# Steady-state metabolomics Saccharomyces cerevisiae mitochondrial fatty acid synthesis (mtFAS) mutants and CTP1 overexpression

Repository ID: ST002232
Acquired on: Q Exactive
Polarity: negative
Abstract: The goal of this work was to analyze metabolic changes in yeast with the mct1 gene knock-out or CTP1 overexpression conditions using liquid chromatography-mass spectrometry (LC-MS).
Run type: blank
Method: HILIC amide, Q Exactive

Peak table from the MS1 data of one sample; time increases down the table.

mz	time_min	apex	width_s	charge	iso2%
241.121	2.01	3.0e6	1	-	-
199.099	2.01	3.0e6	1	-	-
176.094	2.01	3.0e6	4	-	-
280.095	2.01	3.0e6	1	-	-
268.131	2.01	2.9e6	1	-	-
149.083	2.01	2.9e6	1	-	-
218.105	2.01	2.9e6	4	-	-
175.099	2.01	2.9e6	1	-	-
279.111	2.01	2.9e6	1	-	-
268.095	2.01	2.9e6	1	-	-
290.116	2.01	2.9e6	1	-	-
202.110	2.01	2.9e6	1	-	-
236.094	2.01	2.9e6	1	-	-
190.062	2.01	2.7e6	6	-	-
292.132	2.01	2.7e6	1	-	-
303.111	2.01	2.7e6	1	-	-
217.073	2.01	2.7e6	3	-	-
296.126	2.01	2.7e6	1	-	-
226.085	2.01	2.6e6	3	-	-
238.110	2.01	2.6e6	1	-	-
265.121	2.01	2.6e6	1	-	-
263.105	2.01	2.5e6	1	-	-
176.058	2.01	2.5e6	7	-	-
294.111	2.01	2.4e6	1	-	-
235.074	2.01	2.4e6	3	-	-
179.058	2.01	2.4e6	3	-	-
281.115	2.01	2.4e6	2	-	-
177.042	2.01	2.4e6	6	-	-
239.069	2.01	2.3e6	3	-	-
166.062	2.01	2.3e6	53	-	-
215.069	2.01	2.3e6	3	-	-
317.127	2.01	2.2e6	1	-	-
230.068	2.01	2.1e6	6	-	-
93.046	2.01	2.1e6	7	-	-
219.089	2.01	2.1e6	1	-	-
238.074	2.01	2.0e6	2	-	-
277.095	2.01	2.0e6	2	-	-
270.111	2.01	2.0e6	3	-	-
190.110	2.01	2.0e6	1	-	-
215.058	2.01	1.9e6	3	-	-
231.100	2.01	1.9e6	3	-	-
209.083	2.01	1.9e6	1	-	-
284.126	2.01	1.9e6	2	-	-
217.084	2.01	1.9e6	1	-	-
283.095	2.01	1.9e6	2	-	-
344.137	2.01	1.9e6	2	-	-
168.057	2.01	1.9e6	1	-	-
211.099	2.01	1.8e6	1	-	-
271.095	2.01	1.8e6	1	-	-
134.048	2.01	1.8e6	3	-	-
265.084	2.01	1.8e6	3	-	-
306.111	2.01	1.8e6	2	-	-
309.122	2.01	1.8e6	2	-	-
271.131	2.01	1.8e6	3	-	-
319.142	2.01	1.7e6	2	-	-
321.122	2.01	1.7e6	1	-	-
262.084	2.01	1.7e6	3	-	-
307.142	2.01	1.7e6	2	-	-
221.058	2.01	1.7e6	3	-	-
304.131	2.01	1.7e6	3	-	-
332.137	2.01	1.6e6	2	-	-
255.136	2.01	1.6e6	2	-	-
333.122	2.01	1.6e6	2	-	-
193.073	2.01	1.6e6	6	-	-
245.079	2.01	1.6e6	1	-	-
163.099	2.01	1.6e6	3	-	-
242.116	2.01	1.6e6	2	-	-
231.089	2.01	1.6e6	4	-	-
256.120	2.01	1.5e6	2	-	-
229.121	2.01	1.5e6	3	-	-
277.120	2.01	1.5e6	1	-	-
201.042	2.01	1.5e6	3	-	-
307.106	2.01	1.5e6	2	-	-
256.084	2.01	1.5e6	4	-	-
257.079	2.01	1.5e6	3	-	-
178.074	2.01	1.5e6	3	-	-
295.106	2.01	1.5e6	2	-	-
236.069	2.01	1.4e6	2	-	-
229.073	2.01	1.4e6	3	-	-
252.090	2.01	1.4e6	1	-	-
279.100	2.01	1.4e6	3	-	-
244.120	2.01	1.4e6	5	-	-
234.078	2.01	1.4e6	1	-	-
245.115	2.01	1.4e6	1	-	-
335.137	2.01	1.4e6	3	-	-
163.052	2.01	1.4e6	2	-	-
251.069	2.01	1.4e6	2	-	-
283.131	2.01	1.4e6	3	-	-
293.116	2.01	1.4e6	2	-	-
323.137	2.01	1.4e6	3	-	-
259.095	2.01	1.3e6	4	-	-
320.126	2.01	1.3e6	2	-	-
164.058	2.01	1.3e6	1	-	-
258.099	2.01	1.3e6	4	-	-
266.079	2.01	1.3e6	4	-	-
217.109	2.01	1.3e6	3	-	-
207.089	2.01	1.3e6	3	-	-
204.078	2.01	1.2e6	8	-	-
145.041	2.01	1.2e6	3	-	-
247.074	2.01	1.2e6	2	-	-
180.042	2.01	1.2e6	3	-	-
127.052	2.01	1.2e6	50	-	-
273.110	2.01	1.2e6	4	-	-
243.089	2.01	1.1e6	2	-	-
310.106	2.01	1.1e6	1	-	-
192.089	2.01	1.1e6	8	-	-
298.106	2.01	1.1e6	4	-	-
310.142	2.01	1.1e6	2	-	-
178.026	2.01	1.1e6	3	-	-
203.105	2.01	1.1e6	3	-	-
162.042	2.01	1.1e6	6	-	-
111.057	2.01	1.1e6	4	-	-
278.079	2.01	1.0e6	6	-	-
289.095	2.01	1.0e6	4	-	-
220.084	2.01	1.0e6	6	-	-
297.110	2.01	1.0e6	3	-	-
154.062	2.01	1.0e6	5	-	-
229.109	2.01	1.0e6	2	-	-
192.042	2.01	9.7e5	7	-	-
270.100	2.01	9.6e5	7	-	-
248.069	2.01	9.6e5	2	-	-
148.088	2.01	9.5e5	3	-	-
253.096	2.01	9.4e5	2	-	-
90.035	2.01	9.1e5	11	-	-
284.090	2.01	9.0e5	4	-	-
161.055	2.01	8.8e5	2	-	-
133.045	2.01	8.1e5	4	-	-
121.028	2.01	3.5e6	5	-	-
118.005	2.01	3.4e6	1	-	-
145.016	2.01	2.6e6	2	-	-
171.031	2.01	2.3e6	2	-	-
142.016	2.01	1.9e6	4	-	-
130.029	2.01	1.8e6	2	-	-
114.010	2.01	1.7e6	3	-	-
156.032	2.01	1.7e6	3	-	-
168.032	2.01	1.5e6	2	-	-
197.066	2.01	1.3e6	3	-	-
91.013	2.01	1.2e6	5	-	-
183.042	2.01	1.2e6	6	-	-
169.040	2.01	9.2e5	7	-	-
145.028	2.01	8.5e5	6	-	-
121.056	2.01	1.6e6	5	-	-
293.176	2.02	2.3e6	3	-	-
136.892	2.04	2.1e6	1	-	-
112.986	2.04	1.2e6	5	-	-
110.000	2.04	8.8e5	6	-	-
114.937	2.04	7.8e5	1	-	-
93.021	2.04	1.8e6	1	-	-
163.026	2.04	1.3e6	1	-	-
243.063	2.04	9.9e5	2	-	-
190.037	2.04	7.9e5	1	-	-
147.020	2.04	7.8e5	3	-	-
106.046	2.05	1.1e6	3	-	-
152.002	2.05	8.2e5	4	-	-
128.013	2.06	1.3e6	4	-	-
80.002	2.06	1.1e6	5	-	-
169.016	2.06	9.3e5	4	-	-
154.029	2.06	8.4e5	3	-	-
206.047	2.06	7.8e5	4	-	-
172.027	2.07	1.0e6	3	-	-
134.000	2.07	9.8e5	6	-	-
136.892	2.08	3.0e6	1	-	-
135.971	2.08	1.2e6	2	-	-
210.042	2.08	7.8e5	5	-	-
134.047	2.08	1.1e6	7	-	-
238.085	2.09	3.9e6	1	-	-
222.079	2.09	3.6e6	3	-	-
276.100	2.09	3.6e6	1	-	-
170.073	2.09	3.6e6	1	-	-
249.089	2.09	3.5e6	3	-	-
241.121	2.09	3.5e6	1	-	-
254.116	2.09	3.5e6	1	-	-
240.089	2.09	3.5e6	2	-	-
280.131	2.09	3.5e6	1	-	-
226.110	2.09	3.4e6	1	-	-
240.100	2.09	3.4e6	1	-	-
187.099	2.09	3.4e6	1	-	-
263.105	2.09	3.3e6	1	-	-
291.111	2.09	3.3e6	1	-	-
253.121	2.09	3.2e6	1	-	-
305.127	2.09	3.2e6	1	-	-
293.127	2.09	3.1e6	1	-	-
279.111	2.09	3.1e6	1	-	-
215.105	2.09	3.1e6	1	-	-
199.099	2.09	3.0e6	1	-	-
133.060	2.09	3.0e6	4	-	-
265.121	2.09	2.9e6	1	-	-
250.085	2.09	2.9e6	2	-	-
202.110	2.09	2.9e6	1	-	-
267.100	2.09	2.8e6	2	-	-
290.116	2.09	2.7e6	1	-	-
268.131	2.09	2.7e6	1	-	-
175.099	2.09	2.6e6	1	-	-
294.111	2.09	2.6e6	1	-	-
292.132	2.09	2.5e6	1	-	-
303.111	2.09	2.5e6	1	-	-
149.083	2.09	2.4e6	1	-	-
319.142	2.09	2.4e6	1	-	-
332.138	2.09	2.3e6	1	-	-
229.121	2.09	2.3e6	1	-	-
